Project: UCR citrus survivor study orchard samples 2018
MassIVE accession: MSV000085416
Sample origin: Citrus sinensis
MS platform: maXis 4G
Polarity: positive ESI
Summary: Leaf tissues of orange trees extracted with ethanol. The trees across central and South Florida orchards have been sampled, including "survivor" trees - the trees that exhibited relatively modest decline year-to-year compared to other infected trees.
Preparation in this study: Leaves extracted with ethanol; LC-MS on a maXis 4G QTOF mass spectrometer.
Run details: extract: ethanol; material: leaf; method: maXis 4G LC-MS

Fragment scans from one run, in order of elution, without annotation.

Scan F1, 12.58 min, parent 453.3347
m/z: 453.3351 rel: 100 | m/z: 451.2212 rel: 2 | m/z: 188.0419 rel: 5 | m/z: 187.0378 rel: 57

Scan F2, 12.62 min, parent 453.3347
m/z: 453.3344 rel: 100 | m/z: 205.0462 rel: 2 | m/z: 188.0416 rel: 5 | m/z: 187.0373 rel: 65

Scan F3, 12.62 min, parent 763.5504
m/z: 763.5537 rel: 100 | m/z: 761.5969 rel: 5 | m/z: 760.5875 rel: 10 | m/z: 467.2563 rel: 5 | m/z: 318.1826 rel: 32 | m/z: 251.1250 rel: 5 | m/z: 210.9884 rel: 5 | m/z: 179.0005 rel: 8 | m/z: 147.0430 rel: 17 | m/z: 124.9369 rel: 5

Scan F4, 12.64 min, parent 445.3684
m/z: 445.3646 rel: 100 | m/z: 443.2232 rel: 30 | m/z: 428.3580 rel: 18 | m/z: 307.3023 rel: 25 | m/z: 181.0855 rel: 21 | m/z: 177.0876 rel: 21 | m/z: 165.0935 rel: 29 | m/z: 139.0773 rel: 27 | m/z: 135.1168 rel: 18 | m/z: 125.1308 rel: 26

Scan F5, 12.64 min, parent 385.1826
m/z: 385.1864 rel: 100 | m/z: 383.2124 rel: 26 | m/z: 383.1737 rel: 31 | m/z: 345.2415 rel: 27 | m/z: 285.0799 rel: 20 | m/z: 255.1253 rel: 35 | m/z: 237.1079 rel: 27 | m/z: 137.0568 rel: 27 | m/z: 123.0410 rel: 29 | m/z: 121.0628 rel: 26

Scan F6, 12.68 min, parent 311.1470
m/z: 311.1506 rel: 100 | m/z: 309.1348 rel: 38 | m/z: 270.8588 rel: 13 | m/z: 237.1067 rel: 23 | m/z: 205.1253 rel: 13 | m/z: 195.1496 rel: 14 | m/z: 193.0814 rel: 26 | m/z: 181.0895 rel: 25 | m/z: 164.0855 rel: 15 | m/z: 125.0622 rel: 18

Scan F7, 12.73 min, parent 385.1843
m/z: 385.1846 rel: 100 | m/z: 383.1681 rel: 44 | m/z: 329.1685 rel: 22 | m/z: 311.1387 rel: 20 | m/z: 256.1262 rel: 19 | m/z: 255.1208 rel: 21 | m/z: 197.0802 rel: 21 | m/z: 178.0945 rel: 29 | m/z: 137.0556 rel: 44 | m/z: 123.0425 rel: 46

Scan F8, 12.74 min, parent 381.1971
m/z: 314.1422 rel: 12 | m/z: 313.1456 rel: 100 | m/z: 313.0353 rel: 14 | m/z: 271.0971 rel: 15 | m/z: 257.0806 rel: 18 | m/z: 255.1177 rel: 24 | m/z: 219.1696 rel: 12 | m/z: 215.1394 rel: 12 | m/z: 195.1023 rel: 15 | m/z: 123.0422 rel: 22

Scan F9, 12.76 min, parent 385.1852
m/z: 385.1811 rel: 100 | m/z: 383.2716 rel: 36 | m/z: 383.2029 rel: 35 | m/z: 383.1699 rel: 40 | m/z: 311.1434 rel: 23 | m/z: 255.1215 rel: 32 | m/z: 169.0489 rel: 29 | m/z: 164.0824 rel: 33 | m/z: 137.0582 rel: 35 | m/z: 123.0432 rel: 55

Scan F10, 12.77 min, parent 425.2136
m/z: 425.2137 rel: 100 | m/z: 423.2000 rel: 61 | m/z: 295.1569 rel: 12 | m/z: 286.1302 rel: 18 | m/z: 237.1111 rel: 12 | m/z: 223.0928 rel: 16 | m/z: 177.0920 rel: 16 | m/z: 165.0883 rel: 29 | m/z: 123.0756 rel: 21 | m/z: 123.0408 rel: 15

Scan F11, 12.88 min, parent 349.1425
m/z: 349.1447 rel: 100 | m/z: 347.2885 rel: 6 | m/z: 347.2549 rel: 16 | m/z: 293.1367 rel: 9 | m/z: 264.9709 rel: 7 | m/z: 193.0894 rel: 13 | m/z: 153.0447 rel: 7 | m/z: 147.1168 rel: 6 | m/z: 123.1206 rel: 8 | m/z: 123.0791 rel: 12

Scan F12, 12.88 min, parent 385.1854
m/z: 385.1837 rel: 100 | m/z: 383.2730 rel: 32 | m/z: 383.1611 rel: 40 | m/z: 356.0862 rel: 24 | m/z: 327.1576 rel: 23 | m/z: 311.1530 rel: 20 | m/z: 255.1228 rel: 64 | m/z: 237.1116 rel: 20 | m/z: 183.0613 rel: 22 | m/z: 133.0150 rel: 20

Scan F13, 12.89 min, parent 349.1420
m/z: 349.1437 rel: 100 | m/z: 347.1984 rel: 12 | m/z: 308.1288 rel: 8 | m/z: 293.2072 rel: 8 | m/z: 278.1471 rel: 7 | m/z: 265.1439 rel: 11 | m/z: 237.1108 rel: 7 | m/z: 192.1462 rel: 7 | m/z: 174.9982 rel: 7 | m/z: 95.0865 rel: 7

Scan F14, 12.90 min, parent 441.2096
m/z: 439.2668 rel: 59 | m/z: 439.2307 rel: 74 | m/z: 439.1947 rel: 100 | m/z: 353.1967 rel: 56 | m/z: 311.1534 rel: 75 | m/z: 253.1415 rel: 56 | m/z: 191.0500 rel: 59 | m/z: 125.0201 rel: 59 | m/z: 124.0452 rel: 55 | m/z: 123.0442 rel: 94

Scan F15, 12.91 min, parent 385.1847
m/z: 385.1885 rel: 100 | m/z: 383.2017 rel: 59 | m/z: 383.1659 rel: 28 | m/z: 255.1186 rel: 25 | m/z: 237.1137 rel: 20 | m/z: 197.0761 rel: 33 | m/z: 183.0658 rel: 30 | m/z: 137.0562 rel: 36 | m/z: 123.0457 rel: 48 | m/z: 113.0571 rel: 16

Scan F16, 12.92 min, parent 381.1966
m/z: 381.1918 rel: 69 | m/z: 379.1689 rel: 53 | m/z: 314.1438 rel: 32 | m/z: 313.1455 rel: 100 | m/z: 271.0998 rel: 23 | m/z: 257.0761 rel: 19 | m/z: 253.1355 rel: 20 | m/z: 251.1042 rel: 19 | m/z: 245.0801 rel: 25 | m/z: 229.0876 rel: 21

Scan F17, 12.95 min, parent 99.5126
m/z: 97.9995 rel: 12 | m/z: 97.0105 rel: 100 | m/z: 88.9999 rel: 14 | m/z: 88.0044 rel: 45 | m/z: 84.9956 rel: 28

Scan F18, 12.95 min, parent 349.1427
m/z: 349.1451 rel: 100 | m/z: 347.1840 rel: 18 | m/z: 293.1403 rel: 18 | m/z: 265.1546 rel: 10 | m/z: 258.0854 rel: 15 | m/z: 251.1244 rel: 11 | m/z: 203.1425 rel: 10 | m/z: 186.9776 rel: 11 | m/z: 166.0479 rel: 11 | m/z: 149.0225 rel: 11

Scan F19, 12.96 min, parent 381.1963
m/z: 381.1937 rel: 69 | m/z: 379.1713 rel: 23 | m/z: 321.1742 rel: 11 | m/z: 314.1450 rel: 9 | m/z: 313.1425 rel: 100 | m/z: 271.0964 rel: 21 | m/z: 257.0764 rel: 14 | m/z: 241.0847 rel: 10 | m/z: 209.0813 rel: 13 | m/z: 181.0846 rel: 11

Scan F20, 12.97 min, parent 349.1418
m/z: 349.1389 rel: 100 | m/z: 347.2565 rel: 14 | m/z: 347.1945 rel: 11 | m/z: 337.0641 rel: 10 | m/z: 313.2210 rel: 9 | m/z: 308.0905 rel: 9 | m/z: 243.0609 rel: 13 | m/z: 237.1335 rel: 9 | m/z: 213.0552 rel: 10 | m/z: 154.9624 rel: 12

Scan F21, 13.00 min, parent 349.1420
m/z: 349.1440 rel: 100 | m/z: 347.1859 rel: 8 | m/z: 347.1441 rel: 11 | m/z: 291.1553 rel: 8 | m/z: 261.1390 rel: 5 | m/z: 237.1160 rel: 5 | m/z: 193.0829 rel: 4 | m/z: 189.0497 rel: 4 | m/z: 123.0429 rel: 10 | m/z: 109.0671 rel: 4

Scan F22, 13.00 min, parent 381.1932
m/z: 381.1954 rel: 100 | m/z: 379.1786 rel: 25 | m/z: 314.1487 rel: 31 | m/z: 313.1434 rel: 89 | m/z: 257.0821 rel: 53 | m/z: 237.1096 rel: 19 | m/z: 209.0796 rel: 19 | m/z: 145.0627 rel: 16 | m/z: 137.0592 rel: 24 | m/z: 123.0422 rel: 16

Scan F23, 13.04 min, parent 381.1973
m/z: 381.1936 rel: 45 | m/z: 379.2132 rel: 37 | m/z: 379.1765 rel: 33 | m/z: 314.1498 rel: 20 | m/z: 313.1419 rel: 100 | m/z: 271.0964 rel: 18 | m/z: 257.0813 rel: 18 | m/z: 223.0905 rel: 17 | m/z: 215.0335 rel: 14 | m/z: 209.0776 rel: 14

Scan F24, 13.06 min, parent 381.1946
m/z: 381.1889 rel: 82 | m/z: 379.2465 rel: 15 | m/z: 379.2191 rel: 14 | m/z: 379.1701 rel: 19 | m/z: 321.1649 rel: 17 | m/z: 314.1467 rel: 14 | m/z: 313.1436 rel: 100 | m/z: 271.0979 rel: 23 | m/z: 163.0812 rel: 14 | m/z: 137.0575 rel: 13

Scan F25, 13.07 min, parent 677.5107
m/z: 677.5120 rel: 100 | m/z: 675.6066 rel: 6 | m/z: 675.5408 rel: 6 | m/z: 675.4930 rel: 8 | m/z: 674.5078 rel: 7 | m/z: 477.3390 rel: 6 | m/z: 312.3294 rel: 10 | m/z: 193.1209 rel: 5 | m/z: 135.0833 rel: 6 | m/z: 90.0631 rel: 6

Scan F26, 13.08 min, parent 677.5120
m/z: 677.5108 rel: 100 | m/z: 675.5148 rel: 20 | m/z: 675.3428 rel: 17 | m/z: 674.5519 rel: 16 | m/z: 674.3628 rel: 13 | m/z: 659.5333 rel: 12 | m/z: 349.2740 rel: 11 | m/z: 294.3076 rel: 12 | m/z: 259.1709 rel: 9 | m/z: 201.1093 rel: 13

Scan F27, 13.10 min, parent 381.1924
m/z: 379.1627 rel: 25 | m/z: 313.1458 rel: 100 | m/z: 271.0950 rel: 14 | m/z: 257.0805 rel: 14 | m/z: 252.1323 rel: 16 | m/z: 221.1547 rel: 13 | m/z: 221.1083 rel: 13 | m/z: 177.0205 rel: 15 | m/z: 157.0920 rel: 18 | m/z: 137.0533 rel: 13

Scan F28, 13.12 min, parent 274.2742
m/z: 274.2773 rel: 100 | m/z: 256.1375 rel: 5 | m/z: 213.0448 rel: 4 | m/z: 202.0898 rel: 13 | m/z: 192.1174 rel: 4 | m/z: 173.1187 rel: 3 | m/z: 172.0740 rel: 5 | m/z: 148.0858 rel: 4 | m/z: 138.0363 rel: 5 | m/z: 123.0433 rel: 4

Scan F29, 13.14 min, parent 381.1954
m/z: 381.1916 rel: 100 | m/z: 379.2574 rel: 11 | m/z: 379.1732 rel: 50 | m/z: 315.1519 rel: 10 | m/z: 313.1438 rel: 78 | m/z: 291.2564 rel: 10 | m/z: 257.0823 rel: 43 | m/z: 196.0755 rel: 10 | m/z: 137.0587 rel: 22 | m/z: 85.9029 rel: 10

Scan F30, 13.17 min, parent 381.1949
m/z: 379.2427 rel: 26 | m/z: 379.1790 rel: 32 | m/z: 314.1502 rel: 21 | m/z: 313.1460 rel: 100 | m/z: 271.0945 rel: 30 | m/z: 259.0907 rel: 20 | m/z: 257.0792 rel: 20 | m/z: 193.0855 rel: 28 | m/z: 137.0591 rel: 43 | m/z: 123.0438 rel: 39

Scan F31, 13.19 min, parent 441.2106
m/z: 441.2091 rel: 100 | m/z: 439.1953 rel: 28 | m/z: 311.1399 rel: 13 | m/z: 239.0974 rel: 22 | m/z: 197.0819 rel: 20 | m/z: 195.1003 rel: 15 | m/z: 183.1066 rel: 13 | m/z: 137.0567 rel: 15 | m/z: 125.0194 rel: 13 | m/z: 123.0426 rel: 35

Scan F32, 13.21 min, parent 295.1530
m/z: 293.1754 rel: 59 | m/z: 293.1300 rel: 100 | m/z: 238.1132 rel: 35 | m/z: 237.1127 rel: 94 | m/z: 191.1460 rel: 33 | m/z: 180.0833 rel: 36 | m/z: 165.0909 rel: 51 | m/z: 125.0187 rel: 31 | m/z: 123.0430 rel: 72 | m/z: 111.0067 rel: 38

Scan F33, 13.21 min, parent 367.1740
m/z: 367.1729 rel: 100 | m/z: 365.1973 rel: 24 | m/z: 365.1550 rel: 15 | m/z: 365.1127 rel: 21 | m/z: 327.0798 rel: 9 | m/z: 293.1721 rel: 13 | m/z: 237.1103 rel: 34 | m/z: 137.0560 rel: 9 | m/z: 123.0416 rel: 43 | m/z: 81.0712 rel: 10

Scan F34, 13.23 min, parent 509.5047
m/z: 509.5081 rel: 100 | m/z: 507.2633 rel: 16 | m/z: 310.3106 rel: 24 | m/z: 299.3033 rel: 13 | m/z: 283.2822 rel: 17 | m/z: 282.2837 rel: 29 | m/z: 255.2512 rel: 16 | m/z: 254.2498 rel: 28 | m/z: 253.2648 rel: 23 | m/z: 225.2305 rel: 19

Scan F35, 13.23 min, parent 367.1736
m/z: 367.1698 rel: 100 | m/z: 365.2667 rel: 11 | m/z: 365.1929 rel: 42 | m/z: 365.1586 rel: 45 | m/z: 237.1076 rel: 27 | m/z: 193.0741 rel: 11 | m/z: 179.0689 rel: 14 | m/z: 165.0603 rel: 10 | m/z: 137.0589 rel: 19 | m/z: 123.0415 rel: 24

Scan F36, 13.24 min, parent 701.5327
m/z: 701.5355 rel: 100 | m/z: 699.5164 rel: 4 | m/z: 698.5223 rel: 5 | m/z: 684.5281 rel: 17 | m/z: 683.5255 rel: 43 | m/z: 575.5012 rel: 10 | m/z: 574.4921 rel: 15 | m/z: 573.4872 rel: 40 | m/z: 477.3292 rel: 5 | m/z: 377.2826 rel: 5

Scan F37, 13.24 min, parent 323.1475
m/z: 323.1471 rel: 100 | m/z: 321.1688 rel: 11 | m/z: 299.0897 rel: 12 | m/z: 294.0750 rel: 10 | m/z: 281.0793 rel: 49 | m/z: 239.0675 rel: 10 | m/z: 213.0520 rel: 15 | m/z: 193.0837 rel: 9 | m/z: 183.0787 rel: 11 | m/z: 123.0414 rel: 10

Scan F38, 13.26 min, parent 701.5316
m/z: 701.5346 rel: 100 | m/z: 684.5270 rel: 11 | m/z: 683.5236 rel: 19 | m/z: 577.5198 rel: 4 | m/z: 574.4867 rel: 18 | m/z: 573.4853 rel: 51 | m/z: 445.2958 rel: 7 | m/z: 427.2858 rel: 10 | m/z: 371.2598 rel: 5 | m/z: 353.2714 rel: 4

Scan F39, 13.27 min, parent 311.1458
m/z: 311.1412 rel: 35 | m/z: 309.1689 rel: 34 | m/z: 309.1305 rel: 100 | m/z: 295.0954 rel: 10 | m/z: 293.2833 rel: 16 | m/z: 253.2235 rel: 11 | m/z: 251.1033 rel: 11 | m/z: 153.0589 rel: 13 | m/z: 137.0587 rel: 10 | m/z: 125.0203 rel: 9

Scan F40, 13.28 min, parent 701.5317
m/z: 701.5347 rel: 100 | m/z: 699.3457 rel: 6 | m/z: 684.5300 rel: 9 | m/z: 683.5200 rel: 16 | m/z: 575.4979 rel: 5 | m/z: 574.4905 rel: 17 | m/z: 573.4910 rel: 55 | m/z: 445.2934 rel: 7 | m/z: 371.2548 rel: 9 | m/z: 313.2718 rel: 6

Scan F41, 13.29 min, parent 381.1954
m/z: 314.1409 rel: 16 | m/z: 313.1426 rel: 100 | m/z: 293.1328 rel: 18 | m/z: 271.1024 rel: 15 | m/z: 257.0786 rel: 31 | m/z: 255.1077 rel: 14 | m/z: 209.0763 rel: 33 | m/z: 189.1669 rel: 15 | m/z: 137.0570 rel: 29 | m/z: 123.0405 rel: 18

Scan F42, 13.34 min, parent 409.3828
m/z: 409.3872 rel: 100 | m/z: 407.2049 rel: 57 | m/z: 313.3090 rel: 25 | m/z: 295.1562 rel: 25 | m/z: 277.1473 rel: 31 | m/z: 223.0937 rel: 41 | m/z: 217.2015 rel: 23 | m/z: 191.1829 rel: 33 | m/z: 121.1024 rel: 30 | m/z: 109.0984 rel: 30

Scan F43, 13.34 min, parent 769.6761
m/z: 769.6738 rel: 100 | m/z: 767.5665 rel: 16 | m/z: 767.4830 rel: 13 | m/z: 229.0032 rel: 35 | m/z: 213.0052 rel: 23 | m/z: 197.0115 rel: 17 | m/z: 196.9771 rel: 23 | m/z: 194.9941 rel: 25 | m/z: 179.0022 rel: 50 | m/z: 164.9846 rel: 16

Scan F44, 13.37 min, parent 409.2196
m/z: 409.2194 rel: 100 | m/z: 407.2387 rel: 32 | m/z: 407.2057 rel: 45 | m/z: 407.1504 rel: 34 | m/z: 349.1995 rel: 18 | m/z: 348.2498 rel: 25 | m/z: 209.0757 rel: 22 | m/z: 179.1062 rel: 20 | m/z: 123.0383 rel: 31 | m/z: 121.1003 rel: 20

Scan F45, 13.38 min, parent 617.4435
m/z: 617.4402 rel: 100 | m/z: 615.5781 rel: 24 | m/z: 615.4897 rel: 14 | m/z: 615.4344 rel: 23 | m/z: 615.2921 rel: 17 | m/z: 601.5343 rel: 13 | m/z: 561.2906 rel: 14 | m/z: 505.2256 rel: 12 | m/z: 181.0859 rel: 13 | m/z: 123.0434 rel: 19

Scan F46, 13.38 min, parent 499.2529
m/z: 499.2561 rel: 100 | m/z: 497.2645 rel: 65 | m/z: 497.2422 rel: 61 | m/z: 295.1125 rel: 28 | m/z: 265.1123 rel: 29 | m/z: 253.1047 rel: 27 | m/z: 179.0668 rel: 29 | m/z: 153.0564 rel: 34 | m/z: 138.0632 rel: 36 | m/z: 123.0426 rel: 40

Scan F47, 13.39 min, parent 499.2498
m/z: 499.2516 rel: 70 | m/z: 497.2720 rel: 47 | m/z: 497.2348 rel: 100 | m/z: 451.2459 rel: 14 | m/z: 237.1073 rel: 12 | m/z: 223.0999 rel: 25 | m/z: 195.0595 rel: 16 | m/z: 181.0872 rel: 20 | m/z: 123.0426 rel: 19 | m/z: 116.0698 rel: 16

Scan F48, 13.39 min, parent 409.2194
m/z: 409.2202 rel: 100 | m/z: 407.2480 rel: 28 | m/z: 407.1974 rel: 56 | m/z: 347.2259 rel: 19 | m/z: 335.1848 rel: 19 | m/z: 255.1173 rel: 14 | m/z: 237.1135 rel: 29 | m/z: 181.0813 rel: 15 | m/z: 177.0883 rel: 26 | m/z: 123.1183 rel: 14

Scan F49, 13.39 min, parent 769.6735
m/z: 769.6792 rel: 95 | m/z: 767.3735 rel: 25 | m/z: 229.0013 rel: 47 | m/z: 213.0077 rel: 40 | m/z: 210.9909 rel: 23 | m/z: 197.0118 rel: 33 | m/z: 194.9947 rel: 60 | m/z: 181.0865 rel: 32 | m/z: 179.0007 rel: 100 | m/z: 164.9863 rel: 39

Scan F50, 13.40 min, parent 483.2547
m/z: 483.2564 rel: 55 | m/z: 481.2455 rel: 100 | m/z: 481.1976 rel: 23 | m/z: 441.3161 rel: 16 | m/z: 351.1761 rel: 14 | m/z: 311.1433 rel: 15 | m/z: 281.1360 rel: 14 | m/z: 237.1099 rel: 23 | m/z: 209.2345 rel: 15 | m/z: 123.0408 rel: 32

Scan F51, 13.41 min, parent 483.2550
m/z: 483.2515 rel: 100 | m/z: 481.2855 rel: 47 | m/z: 481.2402 rel: 49 | m/z: 440.8270 rel: 35 | m/z: 279.1185 rel: 29 | m/z: 267.1102 rel: 29 | m/z: 197.0812 rel: 29 | m/z: 181.0809 rel: 32 | m/z: 179.0650 rel: 35 | m/z: 123.0434 rel: 77

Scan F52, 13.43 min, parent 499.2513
m/z: 497.2682 rel: 94 | m/z: 497.2289 rel: 100 | m/z: 310.1761 rel: 31 | m/z: 295.1542 rel: 30 | m/z: 265.2539 rel: 28 | m/z: 253.1093 rel: 29 | m/z: 195.1028 rel: 42 | m/z: 181.0854 rel: 53 | m/z: 137.0588 rel: 28 | m/z: 123.0412 rel: 42

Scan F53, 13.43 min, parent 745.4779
m/z: 745.4866 rel: 68 | m/z: 743.4606 rel: 77 | m/z: 743.0421 rel: 20 | m/z: 742.5287 rel: 80 | m/z: 742.0189 rel: 100 | m/z: 741.5179 rel: 31 | m/z: 619.4603 rel: 20 | m/z: 465.2330 rel: 23 | m/z: 179.1052 rel: 28 | m/z: 148.9950 rel: 19

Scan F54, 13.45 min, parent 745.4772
m/z: 745.4882 rel: 57 | m/z: 743.5844 rel: 26 | m/z: 743.4551 rel: 50 | m/z: 743.3800 rel: 17 | m/z: 743.0248 rel: 32 | m/z: 742.5233 rel: 45 | m/z: 742.0214 rel: 100 | m/z: 621.4781 rel: 23 | m/z: 148.9968 rel: 52 | m/z: 133.1035 rel: 17

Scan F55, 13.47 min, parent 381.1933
m/z: 381.1889 rel: 54 | m/z: 379.3181 rel: 13 | m/z: 379.2068 rel: 15 | m/z: 379.1741 rel: 25 | m/z: 314.1475 rel: 10 | m/z: 313.1459 rel: 100 | m/z: 271.0979 rel: 14 | m/z: 237.1136 rel: 13 | m/z: 223.0940 rel: 12 | m/z: 109.1022 rel: 10

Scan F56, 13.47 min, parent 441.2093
m/z: 441.2100 rel: 100 | m/z: 439.1958 rel: 43 | m/z: 311.1469 rel: 41 | m/z: 255.1215 rel: 20 | m/z: 197.0804 rel: 26 | m/z: 193.0837 rel: 28 | m/z: 179.0663 rel: 21 | m/z: 177.0922 rel: 37 | m/z: 165.0535 rel: 22 | m/z: 121.0628 rel: 25

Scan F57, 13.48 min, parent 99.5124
m/z: 99.5129 rel: 43 | m/z: 98.0059 rel: 18 | m/z: 97.0097 rel: 100 | m/z: 88.0056 rel: 38 | m/z: 84.5839 rel: 20

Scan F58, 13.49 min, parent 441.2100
m/z: 441.2066 rel: 100 | m/z: 439.2310 rel: 72 | m/z: 439.1978 rel: 61 | m/z: 311.1471 rel: 28 | m/z: 237.1475 rel: 36 | m/z: 229.1106 rel: 24 | m/z: 193.0874 rel: 24 | m/z: 139.0363 rel: 24 | m/z: 137.0582 rel: 48 | m/z: 123.0433 rel: 44

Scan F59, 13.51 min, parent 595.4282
m/z: 593.3940 rel: 15 | m/z: 593.2686 rel: 100 | m/z: 534.2549 rel: 21 | m/z: 457.2119 rel: 19 | m/z: 325.0713 rel: 15 | m/z: 311.3066 rel: 21 | m/z: 310.3076 rel: 17 | m/z: 259.1015 rel: 20 | m/z: 165.0853 rel: 14 | m/z: 123.0419 rel: 17

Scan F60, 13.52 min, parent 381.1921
m/z: 381.1866 rel: 100 | m/z: 379.2246 rel: 33 | m/z: 314.1540 rel: 34 | m/z: 313.1435 rel: 91 | m/z: 271.1030 rel: 26 | m/z: 217.0769 rel: 19 | m/z: 209.0775 rel: 28 | m/z: 193.0863 rel: 35 | m/z: 191.0697 rel: 19 | m/z: 123.0405 rel: 25
